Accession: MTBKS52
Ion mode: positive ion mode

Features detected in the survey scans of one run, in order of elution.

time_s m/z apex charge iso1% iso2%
881 578.203 2.7e1 - - -
881 601.434 2.5e1 - - -
881 360.121 1.8e1 - - -
881 449.265 4.9e1 - - -
881 269.088 3.2e1 - - -
881 335.270 3.2e1 - - -
882 625.328 4.8e1 2 55 -
882 616.417 3.1e1 - - -
882 734.449 2.8e1 - - -
882 600.427 2.8e1 - - -
882 747.414 2.7e1 - - -
882 542.210 2.6e1 - - -
882 765.386 1.9e1 1 58 -
882 740.500 5.3e1 - - -
882 384.188 3.7e1 - - -
882 433.248 2.3e1 - - -
882 550.549 1.6e1 - - -
882 812.393 1.6e1 - - -
883 484.287 2.2e1 - - -
883 709.476 1.8e1 - - -
884 115.972 1.7e1 - - -
884 186.982 3.1e1 - - -
884 144.986 2.0e1 - - -
885 467.283 6.5e1 - - -
885 302.985 5.0e1 - - -
885 304.971 1.7e1 - - -
885 604.596 1.7e1 - - -
885 540.203 4.1e1 - - -
885 182.969 4.0e1 - - -
885 564.550 1.9e1 - - -
885 969.565 1.7e1 - - -
886 485.296 5.6e1 1 31 -
886 743.440 4.9e1 - - -
886 290.613 2.0e1 - - -
886 270.604 1.6e1 - - -
886 314.284 6.4e1 - - -
886 542.412 2.1e1 - - -
886 721.459 1.7e1 - - -
887 727.487 5.7e1 1 41 -
887 140.999 4.1e1 - - -
887 744.468 2.3e1 - - -
887 604.587 1.9e1 - - -
887 1023.495 1.8e1 - - -
887 243.888 5.2e1 - - -
887 674.438 3.1e1 - - -
887 728.503 2.4e1 - - -
888 559.404 3.5e1 - - -
888 548.526 2.4e1 - - -
888 506.477 1.8e1 - - -
888 554.583 1.7e1 - - -
889 873.526 7.2e1 1 33 -
889 186.985 3.2e1 - - -
889 851.540 2.8e1 - - -
889 747.428 1.7e1 - - -
889 454.736 2.8e1 - - -
889 528.452 2.4e1 - - -
889 632.622 1.8e1 - - -
890 509.429 4.7e1 - - -
890 638.668 1.7e1 - - -
890 101.511 1.6e1 - - -
890 617.421 2.2e1 - - -
890 304.978 2.1e1 - - -
890 534.509 1.9e1 - - -
890 433.244 1.6e1 - - -
891 606.601 2.0e1 - - -
891 241.896 1.9e1 - - -
891 687.135 1.6e1 - - -
891 641.129 1.9e1 - - -
891 639.139 1.7e1 - - -
891 618.602 1.7e1 - - -
891 538.534 1.6e1 - - -
892 508.491 2.1e1 - - -
892 291.620 2.1e1 - - -
892 543.209 4.1e1 - - -
892 142.995 2.8e1 - - -
892 599.412 2.7e1 - - -
892 536.517 2.6e1 - - -
892 633.423 2.1e1 - - -
893 590.582 1.9e1 - - -
893 453.799 1.6e1 - - -
893 636.635 1.5e1 - - -
893 604.588 2.0e1 - - -
893 484.501 1.8e1 - - -
895 520.492 3.0e1 - - -
895 616.429 2.7e1 - - -
895 580.214 2.2e1 - - -
895 186.988 3.8e1 - - -
895 617.429 3.5e1 - - -
895 600.425 3.2e1 - - -
895 145.960 3.2e1 - - -
895 584.494 2.3e1 - - -
895 304.983 2.2e1 - - -
895 548.517 2.0e1 - - -
895 586.532 1.7e1 - - -
896 302.983 4.3e1 - - -
896 594.600 2.5e1 - - -
896 506.473 2.2e1 - - -
896 526.537 2.2e1 - - -
896 521.490 1.7e1 - - -
896 510.516 1.6e1 - - -
